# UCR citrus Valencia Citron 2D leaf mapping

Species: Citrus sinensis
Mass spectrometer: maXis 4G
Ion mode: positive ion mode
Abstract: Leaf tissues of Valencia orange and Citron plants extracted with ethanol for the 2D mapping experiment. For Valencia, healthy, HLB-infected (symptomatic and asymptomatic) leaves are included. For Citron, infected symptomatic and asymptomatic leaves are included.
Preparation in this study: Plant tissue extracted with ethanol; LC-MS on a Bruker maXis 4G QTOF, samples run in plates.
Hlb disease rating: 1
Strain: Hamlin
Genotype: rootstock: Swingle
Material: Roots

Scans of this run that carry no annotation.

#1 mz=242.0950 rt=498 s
96.0785 ... 11 / 109.1015 ... 21 / 115.0535 ... 11 / 121.0636 ... 10 / 147.0424 ... 17 / 147.1172 ... 34 / 153.0415 ... 28 / 159.0362 ... 18 / 161.1346 ... 10 / 162.0658 ... 12 / 163.0400 ... 10 / 163.2012 ... 11 / 169.0679 ... 19 / 173.0404 ... 17 / 175.0409 ... 23 / 177.0429 ... 35 / 182.0406 ... 72 / 187.0412 ... 31 / 188.0735 ... 13 / 189.0546 ... 18 / 191.0461 ... 45 / 195.0517 ... 55 / 200.1991 ... 21 / 201.0683 ... 40 / 203.1823 ... 29 / 204.1820 ... 13 / 210.0739 ... 100 / 212.0940 ... 10 / 215.0760 ... 10 / 218.0697 ... 26 / 219.0785 ... 46 / 220.0262 ... 12 / 227.0652 ... 11 / 228.0865 ... 13 / 233.1261 ... 16 / 237.0018 ... 17

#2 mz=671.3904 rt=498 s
81.0309 ... 3 / 125.0576 ... 10 / 135.1182 ... 2 / 163.1492 ... 3 / 203.1783 ... 2 / 243.1713 ... 33 / 244.1770 ... 3 / 261.1857 ... 2 / 271.0950 ... 13 / 327.1576 ... 23 / 328.1667 ... 3 / 345.2400 ... 63 / 346.2456 ... 21 / 347.2502 ... 2 / 349.1411 ... 100 / 350.1443 ... 11 / 367.1074 ... 2 / 367.1518 ... 19 / 368.1531 ... 4 / 485.1861 ... 2

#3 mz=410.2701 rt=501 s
86.0230 ... 1 / 107.0500 ... 1 / 121.0278 ... 10 / 164.0715 ... 8 / 165.0737 ... 2 / 180.0659 ... 43 / 181.0678 ... 4 / 248.1260 ... 3 / 327.1013 ... 1 / 342.2064 ... 3 / 355.1410 ... 1 / 364.1454 ... 2 / 384.6584 ... 1 / 388.8947 ... 1 / 410.2693 ... 100

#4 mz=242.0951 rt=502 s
85.0624 ... 11 / 93.0731 ... 17 / 109.1069 ... 18 / 120.0813 ... 14 / 121.1044 ... 14 / 126.9090 ... 13 / 135.0430 ... 13 / 135.1156 ... 13 / 145.0268 ... 13 / 155.0422 ... 14 / 159.0452 ... 21 / 172.9903 ... 12 / 177.0450 ... 29 / 181.0511 ... 13 / 182.0453 ... 27 / 186.0530 ... 12 / 186.0948 ... 13 / 188.0716 ... 17 / 189.0542 ... 35 / 190.0276 ... 12 / 191.0477 ... 32 / 195.0543 ... 100 / 197.0600 ... 15 / 197.9879 ... 13 / 199.1158 ... 12 / 200.0635 ... 18 / 201.0656 ... 24 / 202.0783 ... 14 / 210.0755 ... 53 / 213.0594 ... 15 / 214.1056 ... 13 / 215.0718 ... 16 / 218.0729 ... 43 / 219.0735 ... 19 / 222.0825 ... 14 / 231.1381 ... 30

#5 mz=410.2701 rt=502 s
86.0244 ... 4 / 104.0384 ... 3 / 107.0472 ... 4 / 121.0278 ... 23 / 121.0980 ... 4 / 129.0098 ... 3 / 161.0103 ... 3 / 162.0567 ... 8 / 163.1447 ... 3 / 164.0714 ... 12 / 165.0759 ... 6 / 166.0808 ... 3 / 180.0663 ... 58 / 181.0690 ... 9 / 182.0789 ... 3 / 183.0364 ... 3 / 247.0854 ... 4 / 248.1309 ... 8 / 282.0475 ... 3 / 294.0839 ... 2 / 299.9967 ... 4 / 310.9184 ... 2 / 311.1897 ... 5 / 316.8362 ... 3 / 337.3723 ... 4 / 342.2164 ... 5 / 352.8775 ... 5 / 359.7395 ... 2 / 366.8724 ... 2 / 372.8855 ... 2 / 374.1379 ... 3 / 380.2241 ... 4 / 402.1199 ... 3 / 403.0557 ... 3 / 405.1151 ... 4 / 410.2704 ... 100

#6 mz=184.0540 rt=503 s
83.0590 ... 16 / 84.9605 ... 15 / 95.0846 ... 18 / 112.0245 ... 8 / 115.0566 ... 22 / 131.0005 ... 18 / 139.0093 ... 17 / 143.9512 ... 10 / 155.9875 ... 9 / 159.9670 ... 14 / 161.0378 ... 39 / 161.9709 ... 11 / 162.0388 ... 11 / 170.0422 ... 100 / 171.0537 ... 15 / 173.0395 ... 12 / 174.9704 ... 16 / 178.0271 ... 18 / 179.0479 ... 28 / 181.9513 ... 17 / 182.0516 ... 33 / 182.0767 ... 17 / 184.0532 ... 43

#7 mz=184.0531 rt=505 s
113.9672 ... 8 / 120.9761 ... 7 / 125.9921 ... 12 / 143.0274 ... 10 / 143.9972 ... 23 / 159.9667 ... 17 / 161.0383 ... 52 / 169.0624 ... 10 / 170.0413 ... 100 / 170.2114 ... 12 / 173.0439 ... 24 / 178.0529 ... 16 / 179.0479 ... 30 / 182.0543 ... 9 / 184.0496 ... 11

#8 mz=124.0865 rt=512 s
84.9591 ... 27 / 91.0315 ... 11 / 101.0331 ... 12 / 102.9101 ... 8 / 124.0857 ... 100

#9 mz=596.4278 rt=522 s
83.0480 ... 5 / 95.0871 ... 3 / 100.0716 ... 3 / 157.1009 ... 3 / 159.1203 ... 3 / 163.1104 ... 4 / 163.1472 ... 3 / 183.1213 ... 3 / 189.1620 ... 4 / 195.1077 ... 3 / 196.1160 ... 7 / 197.1007 ... 3 / 213.1606 ... 3 / 215.1738 ... 3 / 224.1057 ... 3 / 257.0800 ... 4 / 264.1787 ... 4 / 266.1573 ... 10 / 284.1667 ... 5 / 298.2469 ... 3 / 313.1454 ... 9 / 318.1115 ... 3 / 319.2463 ... 7 / 337.1083 ... 3 / 363.2644 ... 5 / 417.3190 ... 9 / 493.2875 ... 5 / 493.3348 ... 9 / 494.3245 ... 4 / 529.1418 ... 8 / 537.3360 ... 3 / 537.3950 ... 22 / 538.3996 ... 13 / 539.4120 ... 3 / 574.3154 ... 4 / 596.4285 ... 100

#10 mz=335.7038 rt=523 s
123.1184 ... 41 / 133.1076 ... 100 / 136.0888 ... 41 / 147.1194 ... 79 / 149.0576 ... 38 / 159.0307 ... 33 / 170.0462 ... 36 / 174.1429 ... 48 / 177.0432 ... 32 / 178.9972 ... 39 / 186.1391 ... 36 / 196.1035 ... 36 / 200.1630 ... 55 / 208.1125 ... 47 / 213.8507 ... 35 / 215.0636 ... 48 / 221.1523 ... 35 / 233.0754 ... 47 / 242.9055 ... 38 / 243.0814 ... 47 / 245.9428 ... 33 / 249.0981 ... 33 / 252.1535 ... 71 / 264.1178 ... 36 / 264.1472 ... 61 / 272.0910 ... 48 / 277.2394 ... 38 / 281.1942 ... 45 / 284.9447 ... 47 / 298.1193 ... 39 / 303.0718 ... 55 / 307.0998 ... 32 / 313.6878 ... 32 / 315.1898 ... 52 / 316.6643 ... 35 / 334.0937 ... 38

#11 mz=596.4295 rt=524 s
83.0480 ... 6 / 147.1173 ... 3 / 180.0803 ... 6 / 181.0894 ... 18 / 182.0909 ... 4 / 183.1044 ... 3 / 187.1574 ... 4 / 196.1131 ... 48 / 197.1262 ... 6 / 209.1246 ... 3 / 224.1106 ... 7 / 225.1194 ... 5 / 229.0837 ... 3 / 238.1620 ... 11 / 239.1691 ... 3 / 257.0855 ... 4 / 259.0861 ... 4 / 266.1213 ... 4 / 266.1558 ... 40 / 267.1555 ... 9 / 284.1654 ... 21 / 285.1677 ... 3 / 313.1461 ... 19 / 337.1045 ... 5 / 337.2513 ... 3 / 338.1035 ... 3 / 363.2713 ... 4 / 435.3305 ... 6 / 493.3277 ... 6 / 501.2493 ... 5 / 537.3937 ... 27 / 538.3950 ... 8 / 573.3100 ... 6 / 574.3168 ... 4 / 591.3203 ... 3 / 596.4295 ... 100

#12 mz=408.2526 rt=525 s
84.0859 ... 7 / 108.0505 ... 6 / 121.0293 ... 4 / 128.0529 ... 4 / 135.1161 ... 4 / 147.0700 ... 10 / 152.0712 ... 9 / 156.0882 ... 8 / 157.0490 ... 5 / 162.0576 ... 5 / 173.0954 ... 10 / 177.0451 ... 8 / 180.0644 ... 5 / 187.0664 ... 6 / 197.0789 ... 4 / 199.0679 ... 4 / 201.0333 ... 6 / 229.0849 ... 5 / 230.1136 ... 11 / 231.1206 ... 7 / 246.1130 ... 50 / 247.1142 ... 7 / 258.9046 ... 5 / 270.1283 ... 4 / 285.0421 ... 4 / 290.2041 ... 6 / 303.0625 ... 9 / 332.8687 ... 7 / 365.2291 ... 5 / 378.1127 ... 5 / 382.0436 ... 4 / 387.0768 ... 4 / 387.2101 ... 4 / 395.7918 ... 5 / 396.6992 ... 6 / 408.2555 ... 100

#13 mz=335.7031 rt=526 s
81.0692 ... 40 / 133.1013 ... 50 / 135.1189 ... 83 / 137.1197 ... 62 / 147.1184 ... 81 / 154.0767 ... 38 / 159.1152 ... 42 / 172.0867 ... 58 / 172.1215 ... 56 / 175.1508 ... 48 / 177.0359 ... 56 / 185.1339 ... 100 / 189.0668 ... 50 / 190.0426 ... 50 / 195.1015 ... 40 / 200.0518 ... 50 / 215.0029 ... 44 / 215.0619 ... 42 / 219.0540 ... 40 / 233.0805 ... 48 / 259.2155 ... 71 / 279.1211 ... 44 / 286.1532 ... 42 / 287.1263 ... 48 / 287.1545 ... 73 / 293.1491 ... 54 / 294.1403 ... 46 / 294.1829 ... 92 / 303.1802 ... 40 / 304.0912 ... 58 / 305.1848 ... 42 / 306.0504 ... 54 / 313.2456 ... 54 / 315.1086 ... 69 / 315.1875 ... 63 / 334.1241 ... 50

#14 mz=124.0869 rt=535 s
81.0691 ... 9 / 83.0599 ... 4 / 84.0550 ... 8 / 84.9596 ... 14 / 90.9437 ... 5 / 124.0847 ... 100

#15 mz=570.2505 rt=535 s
125.0555 ... 1 / 142.0634 ... 1 / 151.0018 ... 1 / 240.0612 ... 1 / 242.0474 ... 3 / 243.0492 ... 1 / 243.0833 ... 2 / 243.1723 ... 3 / 253.0751 ... 1 / 256.0620 ... 4 / 257.0639 ... 2 / 258.0749 ... 2 / 259.0740 ... 1 / 270.0757 ... 2 / 286.0694 ... 6 / 287.0807 ... 3 / 296.0572 ... 1 / 298.0686 ... 1 / 324.0829 ... 2 / 325.1250 ... 1 / 326.1395 ... 14 / 327.1414 ... 4 / 338.1120 ... 1 / 339.1007 ... 2 / 345.2442 ... 4 / 352.1212 ... 2 / 354.1348 ... 22 / 355.1416 ... 6 / 356.1391 ... 1 / 411.1642 ... 2 / 460.9649 ... 1 / 496.1828 ... 2 / 502.1843 ... 5 / 503.2137 ... 1 / 568.2298 ... 3 / 570.2492 ... 100

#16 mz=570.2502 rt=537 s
81.0310 ... 5 / 200.0710 ... 3 / 229.8063 ... 3 / 243.1729 ... 3 / 256.0620 ... 3 / 258.0737 ... 4 / 268.0629 ... 3 / 270.0703 ... 2 / 274.9698 ... 3 / 282.0842 ... 3 / 283.0821 ... 3 / 284.0689 ... 3 / 286.0739 ... 3 / 297.0650 ... 3 / 303.1856 ... 6 / 308.0950 ... 3 / 311.0784 ... 3 / 324.0901 ... 3 / 326.1398 ... 27 / 327.1440 ... 4 / 328.1453 ... 3 / 339.1282 ... 3 / 343.2221 ... 7 / 345.2407 ... 11 / 354.1332 ... 32 / 355.1381 ... 4 / 419.8364 ... 3 / 472.1758 ... 3 / 496.1754 ... 2 / 502.1876 ... 5 / 503.2032 ... 3 / 523.2334 ... 3 / 524.8313 ... 3 / 552.2478 ... 4 / 568.2290 ... 5 / 570.2492 ... 100

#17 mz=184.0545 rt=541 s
84.9586 ... 27 / 113.9618 ... 42 / 114.9587 ... 25 / 117.9745 ... 21 / 125.9732 ... 13 / 127.0755 ... 15 / 131.9710 ... 13 / 141.0391 ... 22 / 142.9838 ... 15 / 143.0261 ... 22 / 143.9647 ... 15 / 149.1354 ... 17 / 153.9650 ... 19 / 155.0853 ... 13 / 159.9590 ... 24 / 159.9758 ... 28 / 160.0511 ... 19 / 161.9433 ... 15 / 162.0050 ... 15 / 168.9915 ... 19 / 169.0673 ... 11 / 170.0415 ... 100 / 171.0419 ... 19 / 173.0493 ... 33 / 176.9971 ... 15 / 179.0497 ... 53 / 182.0531 ... 57

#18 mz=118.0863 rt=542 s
76.9339 ... 10 / 118.0888 ... 100

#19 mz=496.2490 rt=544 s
119.0853 ... 8 / 169.1218 ... 7 / 180.0806 ... 9 / 181.0915 ... 8 / 182.1023 ... 9 / 196.1133 ... 20 / 198.1095 ... 6 / 211.0816 ... 6 / 215.0450 ... 8 / 215.0691 ... 20 / 216.0399 ... 7 / 222.1358 ... 6 / 250.1569 ... 30 / 251.1269 ... 5 / 251.1628 ... 23 / 252.0293 ... 8 / 252.1732 ... 47 / 257.0800 ... 100 / 258.0876 ... 12 / 265.0780 ... 8 / 267.2234 ... 6 / 268.1105 ... 6 / 276.0866 ... 8 / 313.1434 ... 72 / 314.1471 ... 17 / 327.8824 ... 6 / 351.1233 ... 7 / 360.8368 ... 6 / 381.1377 ... 6 / 432.8479 ... 6 / 440.1662 ... 9 / 441.8521 ... 7 / 447.2860 ... 7 / 470.5481 ... 7 / 494.2704 ... 5 / 496.2511 ... 72

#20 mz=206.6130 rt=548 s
81.0683 ... 4 / 93.0697 ... 8 / 95.0856 ... 4 / 109.1072 ... 6 / 110.9741 ... 9 / 119.0844 ... 9 / 121.0993 ... 4 / 128.0637 ... 4 / 128.9682 ... 4 / 131.0662 ... 4 / 132.0905 ... 4 / 135.1139 ... 4 / 136.1190 ... 4 / 140.0861 ... 5 / 143.9977 ... 9 / 146.9927 ... 11 / 149.0401 ... 4 / 155.0453 ... 4 / 157.0984 ... 4 / 159.0946 ... 4 / 160.1065 ... 4 / 162.0041 ... 4 / 164.1052 ... 5 / 168.0672 ... 4 / 168.0975 ... 5 / 172.1008 ... 4 / 177.1022 ... 4 / 181.1099 ... 6 / 183.0379 ... 7 / 186.1016 ... 25 / 195.0604 ... 5 / 195.1054 ... 49 / 195.2262 ... 5 / 197.1025 ... 4 / 204.1113 ... 100 / 204.2309 ... 5

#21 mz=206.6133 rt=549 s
95.0848 ... 7 / 123.0799 ... 3 / 123.1218 ... 6 / 125.9843 ... 4 / 128.9879 ... 7 / 131.0882 ... 4 / 132.9838 ... 4 / 137.0727 ... 4 / 143.9980 ... 9 / 145.0923 ... 5 / 146.9979 ... 6 / 149.1253 ... 5 / 150.0967 ... 3 / 153.0259 ... 4 / 155.0272 ... 3 / 160.1082 ... 11 / 161.1374 ... 4 / 167.0253 ... 4 / 167.0384 ... 5 / 168.1001 ... 4 / 172.1009 ... 4 / 179.0241 ... 4 / 181.0553 ... 4 / 181.1054 ... 14 / 186.0462 ... 4 / 186.0965 ... 7 / 195.1057 ... 69 / 195.7911 ... 4 / 196.0982 ... 4 / 197.1021 ... 6 / 198.8445 ... 6 / 199.0644 ... 5 / 204.1101 ... 100 / 205.0807 ... 5

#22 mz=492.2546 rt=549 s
194.0992 ... 2 / 196.1120 ... 2 / 220.1144 ... 8 / 234.1276 ... 11 / 235.1377 ... 14 / 236.1412 ... 3 / 250.1597 ... 100 / 251.1633 ... 16

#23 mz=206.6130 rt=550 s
79.0546 ... 5 / 81.0690 ... 13 / 93.0716 ... 3 / 110.9783 ... 9 / 119.0844 ... 3 / 121.1021 ... 4 / 123.1166 ... 4 / 125.9857 ... 3 / 128.9833 ... 7 / 135.1155 ... 3 / 143.9948 ... 7 / 148.1236 ... 3 / 151.0428 ... 4 / 154.0453 ... 3 / 160.1271 ... 4 / 161.1381 ... 3 / 162.0071 ... 4 / 162.1059 ... 3 / 163.0291 ... 4 / 164.0835 ... 4 / 172.0992 ... 6 / 173.1044 ... 5 / 177.0430 ... 6 / 181.1051 ... 5 / 182.1137 ... 3 / 183.0373 ... 3 / 184.9718 ... 4 / 186.0977 ... 9 / 189.0069 ... 3 / 193.0941 ... 4 / 195.1061 ... 41 / 196.1076 ... 10 / 204.0645 ... 4 / 204.1102 ... 100 / 204.7843 ... 4 / 205.1089 ... 4

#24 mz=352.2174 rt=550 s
81.0698 ... 5 / 100.9921 ... 3 / 107.0848 ... 4 / 110.9744 ... 9 / 128.9958 ... 4 / 135.1170 ... 4 / 140.0850 ... 6 / 143.0954 ... 4 / 148.0833 ... 3 / 160.1043 ... 3 / 163.1588 ... 3 / 164.1062 ... 6 / 168.0998 ... 3 / 171.1162 ... 3 / 172.1029 ... 4 / 175.1530 ... 4 / 181.1070 ... 4 / 183.1075 ... 3 / 186.1007 ... 3 / 195.1037 ... 14 / 204.1092 ... 30 / 206.1014 ... 6 / 213.1160 ... 7 / 261.2237 ... 3 / 298.1951 ... 3 / 315.2306 ... 11 / 319.2003 ... 4 / 331.0529 ... 4 / 333.2416 ... 7 / 349.0645 ... 4 / 350.1446 ... 4 / 350.1719 ... 6 / 350.2651 ... 4 / 352.2187 ... 100

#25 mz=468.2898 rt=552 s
107.0840 ... 8 / 129.0673 ... 7 / 135.1173 ... 6 / 168.0799 ... 12 / 178.0620 ... 6 / 180.0801 ... 6 / 181.0679 ... 6 / 181.0903 ... 33 / 182.0905 ... 6 / 183.1047 ... 6 / 184.1167 ... 6 / 196.1116 ... 58 / 197.1125 ... 14 / 199.0772 ... 6 / 201.0935 ... 7 / 205.0947 ... 6 / 223.1074 ... 7 / 233.0991 ... 10 / 234.1282 ... 12 / 235.1341 ... 22 / 236.1467 ... 11 / 250.1590 ... 90 / 251.1616 ... 26 / 252.1764 ... 100 / 253.1799 ... 20 / 300.0913 ... 8 / 340.3038 ... 7 / 370.1941 ... 6 / 408.2553 ... 7 / 410.4340 ... 6 / 412.2325 ... 37 / 413.2183 ... 9 / 431.3003 ... 6 / 451.2509 ... 7 / 466.2705 ... 33 / 468.2920 ... 63

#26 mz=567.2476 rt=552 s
136.9316 ... 3 / 187.0833 ... 3 / 191.9761 ... 3 / 201.0287 ... 3 / 212.0622 ... 3 / 220.1119 ... 4 / 223.0016 ... 3 / 234.1322 ... 10 / 235.1322 ... 4 / 236.1426 ... 3 / 244.0619 ... 32 / 245.0574 ... 3 / 246.0752 ... 3 / 248.1440 ... 4 / 249.1501 ... 9 / 250.1223 ... 4 / 250.1595 ... 36 / 252.1722 ... 4 / 272.0554 ... 100 / 273.0617 ... 21 / 274.0746 ... 10 / 313.1419 ... 5 / 318.9126 ... 4 / 333.0720 ... 4 / 337.1074 ... 9 / 338.1136 ... 5 / 339.1060 ... 4 / 366.3088 ... 3 / 404.0250 ... 3 / 477.1759 ... 3 / 478.1577 ... 4 / 521.2031 ... 46 / 522.2172 ... 22 / 523.9262 ... 4 / 538.7011 ... 3 / 567.2482 ... 70

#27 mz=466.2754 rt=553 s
130.0687 ... 4 / 134.0580 ... 3 / 145.0685 ... 4 / 179.0731 ... 4 / 180.0800 ... 4 / 181.0893 ... 10 / 183.0387 ... 8 / 184.1096 ... 5 / 196.1124 ... 6 / 205.0966 ... 6 / 208.1101 ... 4 / 220.1118 ... 13 / 229.0930 ... 4 / 234.1287 ... 19 / 235.1349 ... 19 / 236.1355 ... 5 / 238.1587 ... 3 / 246.1284 ... 8 / 250.1607 ... 95 / 251.1632 ... 28 / 252.1745 ... 6 / 290.1867 ... 3 / 303.0590 ... 4 / 313.1433 ... 4 / 316.2086 ... 6 / 339.2972 ... 9 / 340.1413 ... 3 / 340.3062 ... 3 / 342.1493 ... 6 / 352.0620 ... 3 / 355.1567 ... 4 / 368.1531 ... 4 / 386.2354 ... 3 / 394.1860 ... 9 / 408.2502 ... 5 / 466.2750 ... 100

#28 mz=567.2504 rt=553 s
91.8959 ... 9 / 135.0463 ... 6 / 196.1156 ... 8 / 233.1175 ... 6 / 234.1327 ... 17 / 244.0615 ... 33 / 248.1403 ... 14 / 250.1614 ... 73 / 252.1827 ... 6 / 272.0567 ... 100 / 273.0608 ... 28 / 274.0521 ... 8 / 274.0727 ... 11 / 285.0439 ... 6 / 298.1112 ... 7 / 311.1917 ... 15 / 315.0648 ... 8 / 321.2110 ... 7 / 337.1087 ... 21 / 338.0996 ... 11 / 338.9042 ... 8 / 340.8383 ... 6 / 344.3786 ... 7 / 360.1426 ... 9 / 423.1298 ... 7 / 470.3178 ... 9 / 479.1124 ... 7 / 483.1738 ... 7 / 493.0109 ... 6 / 521.2108 ... 91 / 522.2010 ... 16 / 522.2198 ... 16 / 523.2198 ... 8 / 539.2581 ... 7 / 565.2239 ... 6 / 567.2462 ... 91

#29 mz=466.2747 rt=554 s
133.0992 ... 3 / 172.1104 ... 4 / 181.0947 ... 4 / 183.0482 ... 4 / 194.0964 ... 7 / 196.1131 ... 3 / 202.0958 ... 3 / 205.0914 ... 3 / 208.1187 ... 3 / 219.0978 ... 4 / 220.1131 ... 11 / 221.1190 ... 3 / 229.0880 ... 3 / 233.1007 ... 4 / 234.1298 ... 18 / 235.1378 ... 16 / 236.1438 ... 5 / 241.1142 ... 3 / 249.1470 ... 3 / 250.1590 ... 100 / 251.1621 ... 18 / 252.1725 ... 9 / 260.1418 ... 6 / 301.1474 ... 3 / 316.1083 ... 3 / 316.1252 ... 3 / 316.2025 ... 9 / 329.2027 ... 5 / 330.1492 ... 3 / 339.2866 ... 6 / 359.1335 ... 3 / 361.0631 ... 3 / 394.1884 ... 10 / 408.2011 ... 3 / 410.2090 ... 6 / 466.2732 ... 89

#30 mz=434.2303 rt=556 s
81.0705 ... 3 / 85.0956 ... 3 / 90.9619 ... 3 / 132.0455 ... 17 / 133.0478 ... 6 / 158.0624 ... 7 / 160.0808 ... 3 / 171.0714 ... 4 / 172.1140 ... 6 / 174.0568 ... 4 / 175.0594 ... 3 / 184.8939 ... 4 / 186.0524 ... 10 / 188.0805 ... 4 / 203.0451 ... 3 / 224.1105 ... 3 / 228.1390 ... 3 / 229.0857 ... 3 / 242.1191 ... 32 / 243.1201 ... 5 / 264.0387 ... 4 / 264.1024 ... 17 / 266.0921 ... 4 / 283.1022 ... 3 / 300.0901 ... 3 / 314.1255 ... 3 / 327.0811 ... 3 / 329.2054 ... 4 / 353.2188 ... 4 / 366.1649 ... 22 / 367.1741 ... 9 / 373.0780 ... 4 / 397.1953 ... 3 / 404.3713 ... 4 / 405.1004 ... 3 / 434.2300 ... 100

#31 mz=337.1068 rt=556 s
119.0769 ... 5 / 125.0673 ... 7 / 147.0139 ... 5 / 167.0603 ... 4 / 168.0478 ... 7 / 195.0745 ... 4 / 217.0402 ... 5 / 227.0371 ... 5 / 229.0870 ... 5 / 231.0917 ... 5 / 237.1163 ... 4 / 237.2249 ... 4 / 248.0845 ... 4 / 249.0479 ... 5 / 249.1120 ... 6 / 258.0823 ... 4 / 258.1056 ... 7 / 259.1041 ... 7 / 273.1397 ... 4 / 281.0516 ... 5 / 285.0963 ... 5 / 292.2150 ... 12 / 294.8683 ... 4 / 296.0879 ... 5 / 303.1476 ... 5 / 306.0812 ... 5 / 310.0740 ... 12 / 310.9089 ... 7 / 311.1888 ... 14 / 312.1954 ... 8 / 313.1355 ... 6 / 316.1131 ... 4 / 329.0776 ... 4 / 329.2001 ... 31 / 335.1254 ... 9 / 337.1044 ... 100

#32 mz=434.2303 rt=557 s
98.9840 ... 3 / 132.0445 ... 8 / 146.0618 ... 9 / 155.0846 ... 5 / 172.0799 ... 4 / 174.0553 ... 12 / 186.0571 ... 20 / 187.0649 ... 5 / 200.1032 ... 4 / 228.0702 ... 4 / 235.0778 ... 4 / 242.1203 ... 29 / 252.1467 ... 4 / 264.1021 ... 15 / 290.1006 ... 5 / 298.1048 ... 7 / 299.0674 ... 4 / 313.1343 ... 5 / 321.2675 ... 4 / 327.1660 ... 4 / 333.1476 ... 6 / 333.7342 ... 5 / 334.1355 ... 7 / 342.1368 ... 24 / 365.1580 ... 5 / 366.1696 ... 27 / 367.1714 ... 6 / 376.1721 ... 5 / 387.1070 ... 3 / 390.1536 ... 5 / 392.2422 ... 4 / 398.2013 ... 7 / 399.0696 ... 3 / 409.2788 ... 4 / 411.2244 ... 4 / 434.2338 ... 100

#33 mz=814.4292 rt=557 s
146.0612 ... 5 / 174.0549 ... 6 / 186.0553 ... 6 / 242.1192 ... 12 / 264.1016 ... 7 / 334.1208 ... 5 / 335.1267 ... 5 / 341.1228 ... 3 / 350.1257 ... 2 / 366.1700 ... 27 / 367.1722 ... 10 / 403.1889 ... 13 / 404.1920 ... 4 / 434.2303 ... 100 / 435.2346 ... 28 / 436.2437 ... 7

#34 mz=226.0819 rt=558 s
117.0123 ... 33 / 131.0502 ... 70 / 139.9622 ... 20 / 141.9832 ... 38 / 143.0916 ... 18 / 145.1022 ... 27 / 147.0428 ... 30 / 151.0459 ... 48 / 153.1378 ... 27 / 155.9767 ... 23 / 159.0448 ... 25 / 161.9702 ... 43 / 165.9078 ... 14 / 167.0240 ... 20 / 167.0533 ... 27 / 169.0648 ... 20 / 170.0718 ... 23 / 171.0435 ... 17 / 175.0132 ... 23 / 175.0411 ... 77 / 177.0562 ... 22 / 185.0662 ... 23 / 187.0429 ... 30 / 189.0575 ... 79 / 201.0549 ... 22 / 202.0450 ... 42 / 202.9566 ... 38 / 203.0540 ... 42 / 203.2505 ... 33 / 209.0395 ... 20 / 211.0781 ... 53 / 212.0671 ... 60 / 212.1360 ... 29 / 212.2462 ... 24 / 213.0503 ... 68 / 214.0663 ... 100

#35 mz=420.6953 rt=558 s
257.0820 ... 3 / 297.1143 ... 2 / 313.1424 ... 5 / 326.1012 ... 3 / 332.1204 ... 32 / 335.1065 ... 4 / 341.1245 ... 100 / 341.3567 ... 2 / 342.1275 ... 10 / 343.1276 ... 3 / 350.1299 ... 45 / 351.0887 ... 2 / 351.1340 ... 6 / 353.1368 ... 2 / 363.0751 ... 2 / 366.1602 ... 3 / 369.1039 ... 3 / 375.1567 ... 7 / 387.1130 ... 5 / 405.1218 ... 3 / 419.1639 ... 7

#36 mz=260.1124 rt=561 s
78.9524 ... 6 / 84.1093 ... 6 / 128.0599 ... 9 / 132.0933 ... 7 / 161.0616 ... 6 / 175.0361 ... 10 / 177.0578 ... 9 / 181.0623 ... 6 / 185.0621 ... 6 / 189.0579 ... 29 / 198.0657 ... 7 / 201.0520 ... 12 / 202.0260 ... 9 / 203.0619 ... 8 / 204.1066 ... 6 / 205.0495 ... 40 / 211.0769 ... 6 / 212.0707 ... 6 / 213.0498 ... 10 / 215.0336 ... 10 / 216.0412 ... 10 / 217.0505 ... 34 / 217.0867 ... 6 / 224.0780 ... 14 / 226.0798 ... 7 / 227.0723 ... 24 / 228.9964 ... 6 / 229.0501 ... 100 / 230.0537 ... 7 / 230.0988 ... 7 / 237.8265 ... 6 / 241.0887 ... 12 / 243.0645 ... 10 / 243.1178 ... 7 / 244.0733 ... 47 / 245.0798 ... 6

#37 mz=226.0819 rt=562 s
81.0665 ... 26 / 83.0864 ... 18 / 90.9778 ... 15 / 95.0837 ... 27 / 125.0806 ... 16 / 131.0470 ... 16 / 133.9114 ... 20 / 142.9900 ... 20 / 143.0517 ... 12 / 145.0384 ... 15 / 149.0124 ... 26 / 155.0851 ... 19 / 158.9568 ... 13 / 159.0408 ... 22 / 159.9705 ... 11 / 160.9865 ... 12 / 163.9406 ... 13 / 165.0561 ... 15 / 169.0686 ... 14 / 175.0374 ... 57 / 185.0634 ... 13 / 185.1311 ... 17 / 187.0491 ... 15 / 187.0750 ... 17 / 189.0532 ... 14 / 194.1275 ... 49 / 203.0680 ... 20 / 203.1326 ... 34 / 203.8409 ... 21 / 208.9524 ... 26 / 210.9177 ... 11 / 210.9865 ... 14 / 212.1381 ... 100 / 213.0506 ... 11 / 220.9067 ... 11 / 221.0859 ... 20

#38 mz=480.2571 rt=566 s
101.0713 ... 10 / 115.0527 ... 5 / 120.0860 ... 5 / 133.0993 ... 5 / 167.0649 ... 7 / 180.0845 ... 5 / 181.0882 ... 24 / 185.1202 ... 5 / 196.1127 ... 25 / 207.0771 ... 5 / 213.0548 ... 15 / 246.0872 ... 4 / 250.1584 ... 23 / 251.0698 ... 16 / 252.0764 ... 7 / 252.1777 ... 100 / 252.8667 ... 4 / 253.0845 ... 5 / 253.1771 ... 22 / 264.1614 ... 4 / 269.0802 ... 14 / 308.0888 ... 4 / 318.2185 ... 4 / 349.9230 ... 5 / 353.3079 ... 13 / 386.7001 ... 5 / 387.1095 ... 6 / 404.8446 ... 5 / 413.7104 ... 5 / 420.0207 ... 6 / 424.1884 ... 11 / 425.1978 ... 11 / 468.1399 ... 7 / 469.1552 ... 6 / 478.2479 ... 7 / 480.2582 ... 23

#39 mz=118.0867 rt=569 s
110.1206 ... 4 / 118.0877 ... 100

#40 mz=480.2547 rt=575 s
130.0661 ... 3 / 167.0707 ... 3 / 168.0881 ... 4 / 181.0882 ... 13 / 182.0952 ... 4 / 183.1007 ... 5 / 184.1103 ... 11 / 195.1002 ... 3 / 196.0746 ... 3 / 196.1132 ... 36 / 197.1218 ... 8 / 199.0410 ... 2 / 206.0980 ... 3 / 213.0558 ... 9 / 236.1492 ... 3 / 237.1533 ... 3 / 248.1403 ... 3 / 250.1620 ... 4 / 251.0666 ... 13 / 252.0644 ... 4 / 252.1748 ... 100 / 253.0849 ... 4 / 253.1782 ... 22 / 269.0722 ... 4 / 277.0828 ... 2 / 315.0923 ... 3 / 318.2243 ... 10 / 337.1993 ... 3 / 340.1270 ... 3 / 353.3019 ... 2 / 356.1297 ... 3 / 358.1409 ... 4 / 368.1191 ... 6 / 424.1903 ... 44 / 425.1938 ... 23 / 480.2530 ... 35
